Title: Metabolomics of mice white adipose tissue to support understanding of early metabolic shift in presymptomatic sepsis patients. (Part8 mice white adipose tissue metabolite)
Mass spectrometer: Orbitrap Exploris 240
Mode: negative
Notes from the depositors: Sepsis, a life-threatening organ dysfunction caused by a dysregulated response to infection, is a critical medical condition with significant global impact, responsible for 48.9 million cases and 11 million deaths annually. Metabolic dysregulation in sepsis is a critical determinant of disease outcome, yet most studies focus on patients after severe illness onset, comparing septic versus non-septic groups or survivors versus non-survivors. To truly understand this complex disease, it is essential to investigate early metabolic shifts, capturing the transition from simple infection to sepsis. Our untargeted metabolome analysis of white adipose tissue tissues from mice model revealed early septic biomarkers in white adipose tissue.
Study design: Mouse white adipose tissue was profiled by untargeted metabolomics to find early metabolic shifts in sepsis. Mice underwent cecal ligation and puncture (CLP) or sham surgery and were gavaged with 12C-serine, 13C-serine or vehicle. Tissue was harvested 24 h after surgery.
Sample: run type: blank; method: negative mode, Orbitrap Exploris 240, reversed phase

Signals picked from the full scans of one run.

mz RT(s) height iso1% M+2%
334.824 2 1.0e5 - -
349.829 3 8.3e4 - -
238.937 3 4.4e4 - -
252.916 4 1.0e5 - -
234.924 4 6.7e4 - -
188.942 4 5.2e4 - -
157.931 4 3.3e4 - -
219.952 5 7.6e4 - -
232.931 5 6.8e4 - -
131.952 5 5.8e4 - -
420.791 5 2.8e4 - -
119.932 5 2.6e4 - -
349.868 5 7.5e4 - -
554.720 5 7.5e4 - -
138.907 5 6.3e4 - -
611.718 5 5.4e4 35 -
556.720 5 4.0e4 - -
495.792 5 2.5e4 - -
182.897 6 9.5e4 - -
180.982 6 5.5e4 - -
408.789 6 4.0e4 - -
476.818 6 3.3e4 - -
658.717 6 2.6e4 - -
100.905 7 9.5e4 - -
102.934 7 9.0e4 - -
148.919 7 6.2e4 - -
335.862 7 5.9e4 - -
237.930 7 4.4e4 - -
509.797 7 3.9e4 - -
290.854 7 2.8e4 - -
338.859 7 1.1e5 - -
274.859 7 8.6e4 - -
146.931 7 6.8e4 - -
466.792 7 6.4e4 - -
147.939 7 3.7e4 - -
138.860 8 8.3e4 - -
100.904 8 5.6e4 - -
298.835 8 4.7e4 - -
280.869 8 2.8e4 - -
252.830 8 2.7e4 - -
184.957 9 6.6e4 - -
196.805 9 3.2e4 - -
453.786 10 8.0e4 - -
492.794 10 2.7e4 - -
121.913 10 5.6e4 - -
198.803 11 3.5e4 - -
152.951 11 2.5e4 - -
660.710 12 2.7e4 - -
539.788 12 2.6e4 - -
564.727 12 2.6e4 - -
257.768 12 3.5e4 - -
178.815 12 3.0e4 - -
330.887 13 7.3e4 - -
236.759 13 6.6e4 - -
171.941 13 2.9e4 - -
478.817 13 2.6e4 - -
199.936 14 6.8e4 - -
255.770 14 5.3e4 - -
168.946 14 3.9e4 - -
301.885 14 3.4e4 - -
180.879 14 2.9e4 - -
196.941 15 1.1e5 - -
200.933 15 7.9e4 - -
464.796 15 2.9e4 - -
416.797 15 8.1e4 - -
215.926 15 4.2e4 - -
318.867 15 2.8e4 - -
98.957 15 2.5e4 - -
562.728 16 3.5e4 - -
197.940 17 1.0e5 - -
169.945 17 3.9e4 - -
172.938 17 4.4e4 - -
342.871 17 3.7e4 - -
270.866 17 3.5e4 - -
253.773 17 3.1e4 - -
334.838 18 1.1e5 - -
142.947 18 5.3e4 - -
459.799 18 3.8e4 - -
462.797 18 3.5e4 - -
424.805 18 2.8e4 - -
460.799 18 2.5e4 - -
447.815 19 3.1e4 - -
188.908 19 2.9e4 - -
260.838 19 2.8e4 - -
343.870 20 2.7e4 - -
148.939 20 2.5e4 - -
126.952 22 3.0e4 - -
383.852 22 2.6e4 - -
543.803 22 3.3e4 - -
387.794 24 3.8e4 - -
336.835 27 4.4e4 - -
217.871 28 2.5e4 - -
208.934 29 3.3e4 - -
161.926 30 4.3e4 - -
418.797 30 3.2e4 - -
287.869 31 2.6e4 - -
169.907 32 8.4e4 - -
107.907 32 3.0e4 - -
214.893 32 2.9e4 - -
646.687 33 2.9e4 - -
